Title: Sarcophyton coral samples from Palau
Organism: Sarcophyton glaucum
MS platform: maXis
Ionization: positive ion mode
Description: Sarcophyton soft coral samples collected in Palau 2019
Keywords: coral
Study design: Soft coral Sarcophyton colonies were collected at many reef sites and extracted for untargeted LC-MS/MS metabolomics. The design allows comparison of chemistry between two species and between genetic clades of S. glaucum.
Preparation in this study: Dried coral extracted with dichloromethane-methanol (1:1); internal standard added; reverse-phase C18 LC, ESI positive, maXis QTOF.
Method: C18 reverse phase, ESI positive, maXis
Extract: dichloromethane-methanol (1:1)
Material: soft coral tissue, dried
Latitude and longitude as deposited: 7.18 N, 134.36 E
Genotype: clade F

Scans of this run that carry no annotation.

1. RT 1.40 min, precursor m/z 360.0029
135.0945 / 2494
145.0849 / 2104
147.0646 / 1793
147.0948 / 2624
159.0970 / 1818
171.0914 / 2416
173.0766 / 3351
178.9606 / 1922
183.0986 / 2389
185.1152 / 1740
187.0907 / 1818
187.1351 / 1793
197.1160 / 1740
199.1313 / 1767
207.1045 / 1714
227.1253 / 1767
231.1243 / 1767
255.1942 / 2572
277.1316 / 1714
299.1510 / 1793
315.1824 / 1793
333.8573 / 2389
357.1993 / 10000
358.2025 / 4600

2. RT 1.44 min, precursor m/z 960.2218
226.9410 / 270
325.2071 / 244
337.1754 / 283
338.0730 / 238
339.1837 / 7349
340.1853 / 1541
341.1641 / 1013
341.2021 / 6655
342.2036 / 1550
343.1836 / 254
343.2181 / 244
344.2230 / 260
345.2323 / 312
357.1976 / 1251
358.2036 / 264
375.2188 / 228
520.8726 / 273
644.0105 / 10000
645.0079 / 920
646.0187 / 315

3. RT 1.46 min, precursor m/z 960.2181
157.0632 / 251
336.1755 / 244
337.1697 / 340
339.1854 / 10000
340.1893 / 1852
341.1986 / 8252
342.2053 / 1171
343.2092 / 632
357.1979 / 1182
622.0388 / 237
623.0313 / 227
644.0110 / 9922
645.0101 / 2000

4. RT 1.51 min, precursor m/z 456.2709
94.0380 / 977
95.0418 / 283
140.0493 / 10000
141.0538 / 1157
234.9104 / 328
253.1316 / 295
316.9339 / 291
339.1834 / 472
361.2061 / 275
399.2073 / 6855
400.2106 / 1276

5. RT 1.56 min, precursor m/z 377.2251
91.0264 / 1907
93.0427 / 3352
105.0433 / 4280
107.0596 / 3337
119.0611 / 7437
121.0402 / 1523
121.0745 / 1771
131.0620 / 2026
133.0787 / 2615
143.0634 / 3572
145.0797 / 8647
147.0951 / 2708
155.0666 / 2891
157.0810 / 3188
159.0602 / 1715
159.0958 / 5264
161.0763 / 1985
161.1127 / 2098
168.0738 / 1624
169.0814 / 3289
171.0986 / 3955
173.0761 / 3125
173.1152 / 4197
175.0912 / 1843
182.0936 / 2438
185.1148 / 2460
187.1299 / 4331
195.0992 / 2104
197.1149 / 7798
198.1198 / 1970
215.1273 / 10000
233.1397 / 1609
253.1793 / 1552
257.1788 / 1481
281.1774 / 2920
299.1891 / 2659

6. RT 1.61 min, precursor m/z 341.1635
135.0229 / 403
157.0819 / 333
159.0975 / 363
169.0783 / 494
197.1252 / 373
230.9045 / 348
247.0759 / 353
268.9769 / 348
313.1714 / 449
323.1513 / 626
339.1847 / 1292
341.1636 / 10000

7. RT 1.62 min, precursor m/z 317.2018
91.0257 / 3259
93.0425 / 3511
95.0579 / 4834
105.0437 / 10000
107.0606 / 7651
119.0616 / 7207
121.0770 / 3438
131.0618 / 7529
133.0781 / 9897
137.0740 / 3489
143.0636 / 8779
145.0795 / 6060
147.0593 / 4834
147.0965 / 5098
149.0761 / 3606
155.0652 / 3762
157.0805 / 7886
159.0594 / 3408
159.0952 / 4700
161.0772 / 6348
161.1120 / 3416
163.0922 / 3201
171.0981 / 4495
173.0771 / 3245
175.0930 / 6475
181.0825 / 8472
187.0942 / 5327
195.1012 / 4167
197.1159 / 5078
203.0891 / 3281
209.1151 / 3103
211.1321 / 3740
213.1490 / 3481
223.1337 / 3157
241.1448 / 5049
259.1577 / 5679

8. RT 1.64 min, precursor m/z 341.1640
79.0256 / 745
93.0412 / 522
98.9624 / 596
145.0802 / 544
185.0776 / 581
297.1756 / 596
339.1830 / 3279
341.1631 / 10000

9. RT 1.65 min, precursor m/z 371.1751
100.9460 / 988
105.0445 / 617
162.9816 / 869
228.9454 / 572
246.9437 / 535
247.9204 / 1827
247.9603 / 661
288.9232 / 706
288.9758 / 743
297.9781 / 899
313.9381 / 550
327.1872 / 1063
327.9976 / 698
359.1822 / 602
369.1610 / 550
369.1936 / 1211
371.1778 / 10000

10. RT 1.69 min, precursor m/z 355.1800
93.0420 / 467
176.9209 / 403
178.0773 / 343
215.0451 / 338
276.8784 / 462
321.1658 / 338
337.1678 / 1848
339.1844 / 5605
340.1862 / 1033
353.1644 / 651
355.1785 / 10000

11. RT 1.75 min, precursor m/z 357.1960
93.0431 / 673
119.0571 / 566
144.9719 / 566
157.0810 / 786
173.1138 / 480
185.0778 / 480
198.1182 / 440
201.1419 / 486
231.1232 / 506
236.9235 / 480
260.8646 / 593
262.8544 / 553
274.9242 / 440
297.1298 / 460
313.1991 / 453
337.1742 / 853
339.1849 / 10000
340.1866 / 2832
355.1772 / 3965
355.2145 / 1379
357.1954 / 8794

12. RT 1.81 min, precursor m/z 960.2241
64.9485 / 269
331.8738 / 217
339.1841 / 6323
340.1861 / 1869
341.1987 / 4675
342.2034 / 1122
343.1773 / 191
343.2150 / 628
345.2406 / 226
355.1808 / 194
357.1931 / 886
644.0120 / 10000
645.0120 / 1273

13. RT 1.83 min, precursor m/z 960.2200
327.1855 / 296
339.1844 / 9819
340.1870 / 2627
341.1991 / 8105
342.2027 / 1320
343.2172 / 989
357.1939 / 932
358.1939 / 505
586.8371 / 309
644.0088 / 10000
645.0090 / 1720
646.0067 / 353

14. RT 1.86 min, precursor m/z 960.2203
325.2041 / 484
337.1619 / 444
339.1830 / 6382
340.1885 / 1774
341.2003 / 6133
342.2016 / 996
343.1834 / 333
343.2156 / 860
355.1853 / 348
357.1960 / 627
389.1868 / 244
644.0096 / 10000
645.0156 / 1874
646.0109 / 272

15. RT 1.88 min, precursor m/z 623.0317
289.9312 / 612
331.9445 / 894
351.9517 / 732
353.9464 / 399
373.9572 / 354
393.9642 / 1848
413.9710 / 1264
415.9669 / 1072
455.9835 / 1701
457.9791 / 441
475.9908 / 1784
477.9861 / 2994
478.9827 / 376
540.0038 / 8226
541.0076 / 848
558.0148 / 2494
623.0316 / 10000

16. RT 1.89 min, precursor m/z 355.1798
131.0623 / 729
162.9013 / 826
215.0409 / 543
232.9096 / 583
275.0084 / 600
295.1461 / 673
337.1677 / 1855
339.1840 / 2350
353.1606 / 1240
355.1796 / 10000

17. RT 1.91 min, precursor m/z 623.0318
289.9334 / 517
331.9443 / 804
351.9510 / 776
353.9472 / 362
393.9648 / 1671
395.9608 / 369
413.9716 / 1195
415.9672 / 1024
455.9836 / 1540
457.9787 / 603
475.9907 / 1611
477.9854 / 2919
478.9845 / 359
540.0041 / 8113
541.0071 / 950
558.0155 / 2682
623.0314 / 10000

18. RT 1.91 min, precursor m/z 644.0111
325.2031 / 3423
326.2130 / 536
327.2209 / 3755
328.2216 / 1232
339.1818 / 848
340.1957 / 525
340.9064 / 383
341.1994 / 1686
342.2088 / 430
382.0656 / 442
477.9831 / 418
602.0192 / 2710
603.0286 / 501
622.0324 / 1155
623.0165 / 395
644.0125 / 10000

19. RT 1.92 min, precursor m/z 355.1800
91.0281 / 518
159.1001 / 591
208.9457 / 504
295.1768 / 618
325.1564 / 464
329.1938 / 471
337.1653 / 1929
339.1776 / 585
355.1804 / 10000

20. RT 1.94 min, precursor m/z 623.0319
289.9313 / 571
331.9451 / 988
351.9514 / 743
393.9640 / 1702
413.9709 / 1189
415.9663 / 1115
455.9833 / 1693
457.9768 / 454
475.9901 / 1921
477.9865 / 2953
540.0040 / 8208
541.0065 / 991
558.0150 / 2570
623.0318 / 10000

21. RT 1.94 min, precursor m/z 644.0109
204.0419 / 583
325.2039 / 5220
326.2083 / 732
327.2200 / 8267
328.2220 / 1558
329.1898 / 624
329.2395 / 724
339.1838 / 1508
341.1990 / 4314
342.2014 / 908
343.2104 / 883
345.2248 / 616
355.1858 / 541
455.9784 / 583
499.1532 / 608
556.8525 / 599
602.0228 / 4954
622.0295 / 849
644.0138 / 10000

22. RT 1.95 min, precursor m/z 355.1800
185.1148 / 829
199.1359 / 741
299.1502 / 750
337.1656 / 2610
338.1732 / 767
339.1852 / 1076
353.1620 / 670
353.2012 / 644
355.1804 / 10000

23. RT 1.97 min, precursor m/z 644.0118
325.2049 / 6221
326.1996 / 939
327.1795 / 648
327.2209 / 7915
328.2324 / 930
329.2308 / 955
339.1841 / 1852
340.1927 / 839
341.2019 / 1462
342.1990 / 573
343.1805 / 623
373.1891 / 789
391.9642 / 598
429.9050 / 590
517.9966 / 1312
520.0042 / 781
602.0257 / 2524
603.0223 / 673
622.0330 / 1155
639.9745 / 540
644.0100 / 10000

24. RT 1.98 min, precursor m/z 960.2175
226.9299 / 302
325.2009 / 177
337.1711 / 320
339.1845 / 6494
340.1883 / 1497
341.2000 / 7671
342.2039 / 1359
343.2122 / 578
345.2298 / 205
357.1915 / 788
358.2053 / 215
359.2009 / 261
472.4726 / 184
644.0118 / 10000
645.0174 / 954

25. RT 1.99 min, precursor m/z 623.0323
289.9318 / 529
291.9281 / 394
331.9445 / 904
351.9516 / 686
393.9652 / 2010
413.9707 / 1090
415.9671 / 1167
455.9833 / 1507
457.9797 / 509
475.9900 / 1623
477.9862 / 3169
540.0042 / 8255
541.0059 / 768
558.0151 / 2588
623.0319 / 10000

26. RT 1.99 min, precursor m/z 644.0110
206.9104 / 462
323.1945 / 533
325.1668 / 732
325.2051 / 4431
326.2119 / 1236
327.2208 / 7563
328.2230 / 1996
339.1803 / 1335
341.1964 / 952
342.2025 / 668
373.2007 / 511
517.8959 / 469
602.0195 / 3281
644.0118 / 10000

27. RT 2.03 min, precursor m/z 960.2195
157.0661 / 315
325.2079 / 272
327.2289 / 209
337.1768 / 224
339.1837 / 7993
340.1897 / 1797
341.2012 / 5972
342.2041 / 1558
345.2304 / 221
357.1954 / 421
424.8839 / 251
622.0369 / 414
644.0123 / 10000
645.0114 / 1292
646.0190 / 312
738.6799 / 203
807.2672 / 200

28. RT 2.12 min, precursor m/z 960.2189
337.1681 / 278
339.1830 / 5127
340.1895 / 739
341.2009 / 4204
342.2033 / 1310
343.2144 / 930
355.1905 / 248
357.2005 / 307
358.2022 / 287
383.2074 / 281
622.0319 / 361
644.0110 / 10000
645.0143 / 1765

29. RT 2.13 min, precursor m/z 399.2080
91.0270 / 73
115.9328 / 205
121.0780 / 82
130.9755 / 117
133.9466 / 168
175.0913 / 59
192.9953 / 82
197.0699 / 57
243.9259 / 61
254.9157 / 56
291.9386 / 61
311.9347 / 66
331.9400 / 75
339.1838 / 2155
340.1883 / 300
341.1939 / 108
355.1712 / 53
357.1924 / 56
393.9680 / 101
399.2076 / 10000

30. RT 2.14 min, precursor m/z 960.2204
325.2033 / 549
337.1689 / 414
339.1855 / 9043
340.1860 / 1951
341.2005 / 7202
342.2021 / 1033
357.1921 / 494
358.2053 / 404
380.2137 / 349
644.0093 / 10000
645.0161 / 1322
646.0063 / 494
